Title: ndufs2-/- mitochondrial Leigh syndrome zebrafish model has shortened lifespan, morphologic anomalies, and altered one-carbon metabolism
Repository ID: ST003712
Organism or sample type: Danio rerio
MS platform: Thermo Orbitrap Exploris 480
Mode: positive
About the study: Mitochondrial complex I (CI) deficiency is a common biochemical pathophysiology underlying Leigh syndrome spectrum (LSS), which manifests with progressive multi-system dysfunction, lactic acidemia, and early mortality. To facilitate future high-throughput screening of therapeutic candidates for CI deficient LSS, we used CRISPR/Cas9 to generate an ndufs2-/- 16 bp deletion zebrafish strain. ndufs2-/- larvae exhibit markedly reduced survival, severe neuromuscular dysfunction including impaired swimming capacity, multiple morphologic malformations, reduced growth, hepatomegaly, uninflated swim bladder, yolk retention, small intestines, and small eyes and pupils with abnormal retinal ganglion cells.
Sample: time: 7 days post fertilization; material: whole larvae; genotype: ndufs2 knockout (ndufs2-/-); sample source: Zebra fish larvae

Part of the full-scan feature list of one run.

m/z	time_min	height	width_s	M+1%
174.113	5.70	1.9e5	23	-
233.150	5.70	1.7e5	17	-
151.097	5.70	1.4e5	13	-
209.093	5.72	5.7e5	13	-
235.108	5.72	3.4e5	13	-
218.082	5.72	3.1e5	14	-
202.108	5.72	2.8e5	9	-
280.057	5.72	1.8e5	6	-
192.066	5.72	1.8e5	6	-
395.165	5.72	1.5e5	9	-
152.082	5.72	1.4e5	14	-
279.102	5.72	1.1e5	17	-
94.045	5.72	9.9e4	13	-
214.092	5.75	1.2e5	26	-
159.077	5.75	1.2e5	19	-
228.233	5.75	1.1e5	33	-
175.108	5.77	4.6e5	10	-
200.049	5.77	4.5e5	16	-
1171.127	5.77	2.5e5	26	129
130.087	5.77	2.4e5	13	-
84.510	5.77	1.9e5	10	-
256.068	5.77	1.2e5	14	-
758.224	5.77	1.1e5	24	-
327.142	5.77	1.0e5	11	-
768.555	5.77	9.3e4	11	-
171.150	5.79	1.5e6	10	-
234.078	5.79	3.7e5	44	-
236.075	5.79	3.5e5	14	-
234.086	5.79	2.7e5	7	-
210.080	5.79	1.5e5	24	-
417.265	5.79	1.4e5	6	-
390.138	5.79	1.3e5	16	-
255.146	5.79	1.2e5	10	-
250.060	5.79	1.1e5	9	-
252.103	5.79	1.1e5	7	-
226.181	5.79	9.4e4	20	-
152.057	5.82	1.6e6	6	-
133.099	5.82	1.1e6	11	-
255.120	5.82	9.4e5	24	-
140.002	5.82	8.3e5	29	-
326.193	5.82	8.3e5	21	20
342.171	5.82	7.4e5	23	-
192.040	5.82	7.0e5	17	-
218.139	5.82	5.8e5	13	14
818.640	5.82	5.1e5	10	35
348.175	5.82	4.4e5	16	15
460.226	5.82	4.3e5	9	-
345.188	5.82	4.2e5	21	24
438.244	5.82	3.5e5	13	-
329.143	5.82	2.9e5	7	-
406.112	5.82	2.7e5	9	-
87.094	5.82	2.5e5	11	-
156.077	5.82	2.4e5	11	-
271.097	5.82	2.2e5	21	-
418.259	5.82	1.5e5	21	-
344.204	5.82	1.3e5	21	-
80.050	5.82	1.3e5	11	-
236.125	5.82	1.3e5	17	-
148.078	5.82	1.1e5	14	-
184.057	5.82	1.1e5	13	-
199.002	5.82	1.1e5	26	-
781.559	5.82	1.0e5	26	-
784.576	5.82	9.2e4	13	-
273.130	5.84	2.4e5	24	-
204.087	5.84	1.9e5	21	-
232.104	5.84	1.8e5	23	-
214.254	5.84	1.1e5	13	-
170.129	5.87	1.8e6	9	-
181.029	5.87	1.3e6	50	-
214.093	5.87	2.3e5	20	-
257.117	5.87	1.7e5	20	-
115.076	5.87	1.4e5	14	-
431.251	5.87	1.3e5	14	-
811.606	5.87	1.2e5	24	-
211.108	5.87	1.2e5	19	-
82.065	5.87	9.2e4	11	-
258.070	5.87	8.4e4	10	-
200.184	5.87	8.4e4	13	-
147.077	5.87	8.3e4	20	-
129.103	5.89	8.7e5	10	-
141.066	5.89	6.5e5	6	-
153.054	5.89	6.2e5	7	-
130.050	5.89	2.4e5	13	-
282.049	5.89	2.3e5	10	-
195.123	5.89	2.2e5	20	-
458.198	5.89	2.1e5	7	-
160.046	5.89	1.4e5	26	-
346.148	5.89	1.3e5	7	-
144.066	5.89	1.2e5	33	-
216.124	5.89	1.1e5	20	-
293.079	5.89	9.3e4	14	-
707.543	5.89	9.1e4	7	-
196.021	5.91	1.7e6	6	-
192.011	5.91	1.3e6	19	6
84.081	5.91	4.7e5	36	-
191.010	5.91	3.1e5	19	-
266.076	5.91	2.7e5	14	-
302.147	5.91	2.1e5	12	-
436.216	5.91	1.5e5	7	-
185.093	5.91	1.4e5	14	-
